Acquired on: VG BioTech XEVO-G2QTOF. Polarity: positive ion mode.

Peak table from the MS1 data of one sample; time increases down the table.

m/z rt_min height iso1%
419.254 7.62 2.5e2 -
505.301 7.62 1.8e2 -
156.992 7.62 1.6e2 -
143.039 7.62 1.6e2 -
237.188 7.62 1.4e2 -
449.324 7.63 2.8e2 -
169.976 7.63 1.7e2 -
283.176 7.63 1.5e2 -
213.184 7.63 1.3e2 -
1003.819 7.63 2.0e2 -
186.981 7.63 1.9e2 -
251.200 7.63 1.8e2 -
465.228 7.63 1.8e2 -
142.121 7.63 1.8e2 -
307.611 7.63 1.5e2 -
436.262 7.66 8.0e2 -
516.328 7.66 4.7e2 -
417.239 7.66 4.3e2 -
1003.571 7.66 2.2e2 -
437.250 7.66 1.6e2 -
417.244 7.67 3.5e2 31
130.007 7.67 3.4e2 -
224.167 7.67 2.9e2 -
91.504 7.67 2.0e2 -
516.344 7.68 2.1e2 -
509.226 7.69 4.5e2 -
486.287 7.69 4.3e2 -
514.302 7.69 1.7e2 -
283.168 7.69 4.2e2 -
470.260 7.69 3.0e2 -
507.215 7.71 5.0e2 29
311.203 7.71 3.5e2 -
431.224 7.71 2.1e2 -
110.018 7.71 2.0e2 -
172.168 7.71 8.2e2 -
184.983 7.71 3.0e2 -
717.383 7.71 2.3e2 -
449.241 7.71 2.0e2 -
186.983 7.71 1.7e2 -
128.107 7.71 1.6e2 -
491.304 7.71 1.5e2 -
449.233 7.72 3.6e2 -
449.222 7.72 1.8e2 -
130.050 7.72 1.7e2 -
188.955 7.72 1.6e2 -
128.951 7.72 1.5e2 -
94.044 7.72 1.4e2 -
169.087 7.72 4.1e2 -
139.988 7.72 3.2e2 -
453.256 7.73 5.7e2 -
158.962 7.73 3.1e2 -
486.281 7.73 3.0e2 46
470.247 7.73 1.7e2 -
130.965 7.73 1.6e2 -
253.217 7.73 1.4e2 -
169.979 7.73 1.6e2 -
143.038 7.73 1.6e2 -
512.307 7.74 1.5e2 -
447.309 7.74 3.8e2 -
511.203 7.74 2.4e2 -
113.017 7.74 2.1e2 -
311.199 7.75 5.2e2 -
528.390 7.75 2.9e2 -
471.274 7.75 2.6e2 -
465.318 7.75 4.8e2 46
521.287 7.75 2.8e2 41
223.989 7.75 1.6e2 -
185.154 7.75 1.5e2 -
102.012 7.75 1.3e2 -
158.002 7.76 4.7e2 17
293.191 7.76 2.4e2 -
199.170 7.76 2.1e2 -
265.151 7.76 1.9e2 -
488.302 7.76 1.7e2 -
163.148 7.76 1.4e2 -
470.265 7.76 3.0e2 -
90.508 7.76 1.9e2 -
415.231 7.78 3.4e2 -
504.302 7.78 1.8e2 51
283.606 7.78 1.3e2 -
453.263 7.81 4.1e2 -
311.207 7.81 3.5e2 -
112.517 7.81 1.8e2 -
295.204 7.81 4.0e2 -
434.233 7.81 3.5e2 -
532.318 7.81 2.2e2 -
213.184 7.81 1.9e2 -
147.930 7.81 1.7e2 -
483.230 7.81 1.4e2 -
251.145 7.81 1.4e2 -
142.121 7.82 2.7e2 -
130.005 7.83 2.2e2 -
190.957 7.83 1.8e2 -
525.238 7.83 1.6e2 -
149.930 7.83 1.6e2 -
454.264 7.83 1.6e2 -
465.224 7.83 1.5e2 -
163.036 7.83 2.1e2 -
111.521 7.84 3.0e2 -
269.211 7.84 2.0e2 -
190.954 7.84 1.7e2 -
567.218 7.84 1.7e2 -
514.316 7.85 2.3e2 -
295.213 7.85 1.8e2 -
415.216 7.85 1.3e2 -
507.217 7.85 3.0e2 -
139.986 7.85 2.9e2 -
275.199 7.85 2.5e2 -
319.303 7.85 2.2e2 -
158.005 7.85 2.2e2 -
110.019 7.87 2.5e2 -
169.976 7.87 1.7e2 -
319.309 7.88 1.9e2 -
514.327 7.88 1.6e2 -
407.295 7.89 2.4e2 -
281.247 7.89 1.8e2 -
149.927 7.89 1.4e2 -
281.251 7.89 1.9e2 -
153.127 7.89 1.6e2 -
415.231 7.90 5.7e2 -
142.122 7.90 2.1e2 -
186.982 7.90 1.7e2 -
149.130 7.90 1.4e2 -
251.199 7.90 1.3e2 -
283.246 7.91 5.2e2 -
532.331 7.91 3.4e2 -
452.245 7.91 2.8e2 -
269.207 7.91 1.7e2 -
507.198 7.91 1.6e2 -
147.931 7.91 1.6e2 -
182.958 7.91 1.5e2 -
156.991 7.91 1.4e2 -
525.228 7.92 6.0e2 -
158.003 7.92 4.7e2 -
254.090 7.92 1.3e2 -
301.249 7.92 1.8e2 -
487.271 7.93 2.7e2 -
399.233 7.96 5.7e2 -
265.161 7.96 4.4e2 -
514.310 7.96 3.7e2 -
502.317 7.96 3.5e2 -
963.532 7.96 3.4e2 -
981.537 7.96 1.9e2 -
494.249 7.96 1.8e2 -
513.244 7.96 1.3e2 -
275.607 7.98 9.1e2 -
959.551 7.98 5.0e2 -
155.085 7.98 3.5e2 -
276.607 7.98 3.4e2 -
493.260 7.98 3.0e2 -
223.989 7.98 2.0e2 -
555.339 7.98 1.9e2 -
957.528 7.98 1.7e2 -
274.107 7.98 1.3e2 -
510.218 8.00 3.0e2 -
493.246 8.04 3.2e2 -
112.519 8.04 1.4e2 -
465.326 8.05 2.8e2 -
295.221 8.05 1.4e2 -
465.311 8.05 2.8e2 -
281.246 8.05 2.8e2 -
158.964 8.05 2.2e2 -
142.122 8.05 1.9e2 -
116.070 8.05 1.5e2 -
163.040 8.06 1.9e2 -
153.123 8.06 1.4e2 -
453.273 8.07 4.7e2 -
90.505 8.09 3.1e2 -
251.200 8.09 1.9e2 -
190.956 8.09 1.4e2 -
469.247 8.10 3.1e2 -
295.228 8.10 2.0e2 -
224.161 8.10 1.9e2 -
113.016 8.10 1.8e2 -
521.288 8.10 1.4e2 -
149.934 8.10 1.4e2 -
143.036 8.10 1.3e2 -
451.249 8.11 3.1e2 -
470.289 8.11 1.9e2 -
184.080 8.11 3.0e2 -
148.060 8.11 1.5e2 -
523.219 8.12 4.0e2 -
413.215 8.12 2.4e2 -
530.309 8.12 2.0e2 -
527.390 8.12 1.5e2 -
492.320 8.12 1.4e2 -
523.201 8.13 3.8e2 -
110.020 8.13 2.3e2 -
555.341 8.13 1.6e2 -
297.242 8.13 1.3e2 -
493.234 8.14 9.9e2 16
500.331 8.14 6.8e2 -
420.267 8.14 4.2e2 -
186.979 8.14 1.9e2 -
470.248 8.14 1.6e2 -
486.324 8.14 1.5e2 -
903.509 8.14 1.4e2 -
401.249 8.16 8.4e2 -
945.492 8.16 6.2e2 -
492.232 8.16 4.9e2 -
